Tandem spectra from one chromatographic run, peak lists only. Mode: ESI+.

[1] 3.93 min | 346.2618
peaks = [(139.1124, 13), (162.1323, 6), (164.9258, 21), (167.1102, 15), (193.1230, 20), (209.1553, 18), (223.1292, 12), (258.0317, 10), (267.0618, 13), (268.1897, 9), (272.0159, 10), (278.0901, 13), (287.1663, 9), (309.2082, 18), (311.2214, 100), (329.0052, 12)]

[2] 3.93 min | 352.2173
peaks = [(140.0438, 29), (153.1243, 18), (157.0812, 44), (251.0093, 30), (271.0314, 30), (289.9322, 26), (293.1340, 38), (295.1599, 34), (333.0291, 31), (333.2072, 22), (335.2060, 49), (352.2212, 100)]

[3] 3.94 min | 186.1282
peaks = [(95.0884, 11), (99.0617, 11), (107.0530, 8), (127.0939, 7), (145.1035, 10), (163.1122, 66), (164.1160, 24), (181.1239, 43), (186.1301, 100)]

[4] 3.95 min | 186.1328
peaks = [(99.0599, 4), (127.0910, 5), (134.0103, 4), (145.1081, 5), (145.9045, 2), (161.0919, 5), (163.1138, 100), (163.2146, 2), (164.1209, 12), (181.1228, 39), (181.2227, 1), (182.1222, 2), (186.1298, 45)]

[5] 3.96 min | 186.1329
peaks = [(107.0509, 5), (127.0960, 11), (145.1053, 13), (161.0992, 9), (161.9796, 10), (162.0956, 6), (163.1134, 95), (165.1159, 12), (170.0921, 7), (181.1267, 78), (181.9492, 12), (186.1315, 100)]

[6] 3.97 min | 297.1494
peaks = [(137.0944, 41), (138.0556, 74), (148.0568, 82), (167.0807, 45), (195.0868, 53), (197.0746, 50), (202.0569, 49), (223.0717, 76), (237.0910, 79), (237.1387, 64), (245.0909, 48), (254.9236, 51), (257.2523, 50), (261.1281, 46), (279.1422, 100), (279.2244, 67), (280.1387, 69), (295.1775, 50)]

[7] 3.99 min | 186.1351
peaks = [(75.0270, 12), (84.9579, 6), (117.9822, 5), (127.0955, 27), (145.1119, 11), (146.1072, 8), (163.1141, 100), (163.9631, 8), (164.1225, 19), (165.1105, 6), (178.8707, 3), (181.0160, 12), (181.1270, 55), (182.1339, 16), (186.1313, 97)]

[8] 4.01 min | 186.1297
peaks = [(75.0260, 5), (86.1012, 2), (97.0478, 5), (123.1204, 5), (127.0923, 24), (141.0553, 5), (145.1052, 8), (146.1041, 4), (151.1499, 4), (163.1154, 100), (164.1139, 26), (165.1134, 6), (180.8851, 4), (181.1268, 24), (181.9471, 4), (186.1310, 68)]

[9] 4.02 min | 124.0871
peaks = [(123.0543, 30), (124.0387, 100), (124.0877, 56)]

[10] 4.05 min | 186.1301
peaks = [(83.0844, 5), (89.0435, 8), (93.0371, 10), (99.0676, 6), (125.9686, 5), (127.0973, 16), (135.0796, 5), (145.1018, 5), (146.1112, 5), (163.1153, 100), (164.0480, 1), (164.1205, 11), (164.1844, 2), (180.0201, 5), (181.0974, 5), (181.1246, 22), (182.1328, 6), (186.1307, 69)]

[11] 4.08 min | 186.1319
peaks = [(99.0596, 6), (127.0908, 12), (128.0932, 4), (129.0569, 4), (145.1036, 14), (146.1044, 4), (163.1140, 100), (164.1134, 4), (164.8902, 1), (169.0916, 7), (181.1251, 13), (182.1212, 3), (186.1289, 91)]

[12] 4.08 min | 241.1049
peaks = [(177.0839, 29), (199.0695, 12), (213.0548, 21), (223.1976, 13), (241.1015, 100)]

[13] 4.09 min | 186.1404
peaks = [(75.0247, 5), (127.0912, 9), (145.0995, 9), (162.9675, 6), (163.1131, 100), (181.1230, 16)]

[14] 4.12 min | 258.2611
peaks = [(101.0628, 7), (141.0940, 8), (153.1310, 8), (156.1251, 7), (183.0987, 7), (195.0963, 7), (212.2025, 100), (212.9920, 9), (213.2045, 14), (214.2086, 13), (252.0655, 5), (255.0585, 5), (258.2617, 35)]

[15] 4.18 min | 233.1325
peaks = [(86.0958, 19), (91.0551, 24), (117.9979, 17), (158.0567, 7), (160.0786, 16), (170.9833, 13), (179.0865, 16), (181.0761, 24), (218.1024, 14), (233.1340, 100)]

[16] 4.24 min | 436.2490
peaks = [(139.0785, 20), (150.0589, 18), (171.0937, 10), (183.0678, 7), (190.1174, 10), (194.8979, 18), (204.0188, 12), (227.1278, 18), (233.0360, 15), (245.1485, 18), (256.0813, 15), (320.1988, 14), (361.1590, 15), (401.2156, 100), (419.1378, 15), (419.2315, 11), (419.9572, 12), (434.2654, 12)]

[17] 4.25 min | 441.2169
peaks = [(137.0533, 12), (213.1095, 21), (225.0740, 14), (245.0702, 15), (250.0677, 8), (263.1724, 5), (405.9347, 7), (415.1188, 17), (420.9391, 19), (439.2214, 17), (441.2112, 100)]

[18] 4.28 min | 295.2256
peaks = [(111.0784, 25), (161.1318, 24), (165.1299, 16), (166.9620, 19), (170.0585, 37), (177.1328, 24), (180.1507, 32), (185.1235, 16), (189.1116, 30), (190.0810, 29), (190.1097, 30), (233.1322, 83), (241.1925, 26), (248.0117, 49), (259.2117, 44), (260.2047, 18), (277.1773, 33), (277.2175, 100)]

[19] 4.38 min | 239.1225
peaks = [(238.1187, 12), (239.0851, 14), (239.1266, 100), (239.2316, 12)]

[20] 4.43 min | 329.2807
peaks = [(95.0838, 7), (98.9789, 12), (168.0587, 8), (183.0871, 19), (195.0999, 13), (223.1374, 12), (225.0346, 8), (226.0973, 7), (226.2148, 100), (227.2257, 17), (251.0435, 7), (264.0377, 10), (267.1474, 10), (268.2869, 7), (292.2049, 8), (297.0653, 3), (311.0979, 10)]

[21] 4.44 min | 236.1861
peaks = [(86.0935, 83), (195.0880, 63), (195.9945, 77), (216.9629, 97), (217.1920, 100)]

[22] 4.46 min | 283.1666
peaks = [(95.0492, 24), (107.0494, 85), (147.0696, 19), (173.0991, 15), (189.1271, 41), (209.9259, 6), (241.0402, 6), (265.1632, 15), (265.1799, 23), (266.1778, 22), (281.1300, 21), (283.1659, 100)]

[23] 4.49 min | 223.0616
peaks = [(98.9863, 15), (159.9721, 20), (199.0724, 17), (200.9754, 16), (207.0292, 11), (209.0050, 15), (223.0628, 100)]

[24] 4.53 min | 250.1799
peaks = [(162.9768, 87), (175.9963, 92), (231.1483, 100)]

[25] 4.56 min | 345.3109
peaks = [(103.0490, 6), (184.1757, 6), (186.0818, 6), (196.1409, 5), (197.0411, 8), (197.1496, 4), (229.1339, 6), (240.2328, 39), (243.1155, 7), (260.0975, 4), (267.1262, 6), (283.1514, 5), (283.1801, 7), (311.2243, 7), (315.1018, 7), (327.0190, 4), (338.8684, 5), (345.3121, 100)]

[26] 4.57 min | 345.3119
peaks = [(239.9632, 2), (240.2319, 83), (240.7992, 2), (241.2346, 17), (243.1015, 5), (273.2067, 4), (287.1419, 5), (301.0102, 4), (311.0739, 4), (339.1508, 1), (340.1607, 2), (343.0397, 6), (345.3094, 100)]

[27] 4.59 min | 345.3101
peaks = [(106.0463, 9), (139.1107, 12), (155.1114, 7), (187.0307, 5), (203.0549, 6), (228.9293, 3), (239.7762, 4), (240.2304, 57), (241.2343, 19), (245.0089, 7), (273.1797, 6), (343.0305, 9), (345.3124, 100)]

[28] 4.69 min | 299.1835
peaks = [(107.0485, 12), (136.0437, 14), (188.1053, 15), (223.0486, 22), (236.8300, 5), (239.2338, 12), (240.2375, 100), (241.2331, 30), (257.2428, 11), (281.2130, 22), (299.1854, 55)]

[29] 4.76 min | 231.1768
peaks = [(76.0401, 100), (93.0687, 47), (149.0691, 50), (155.1896, 13), (185.1190, 39), (196.0544, 37), (200.1389, 63), (213.1543, 53)]

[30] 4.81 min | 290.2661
peaks = [(136.1199, 12), (148.1200, 16), (193.0456, 14), (238.9430, 19), (242.2413, 9), (250.1764, 15), (290.2682, 100)]

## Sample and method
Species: Homo sapiens
Acquired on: maXis
Preparation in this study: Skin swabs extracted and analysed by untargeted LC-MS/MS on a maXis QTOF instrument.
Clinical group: psoriasis
Material: skin swab
Data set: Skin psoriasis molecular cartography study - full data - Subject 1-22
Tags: Skin, Psoriasis
Repository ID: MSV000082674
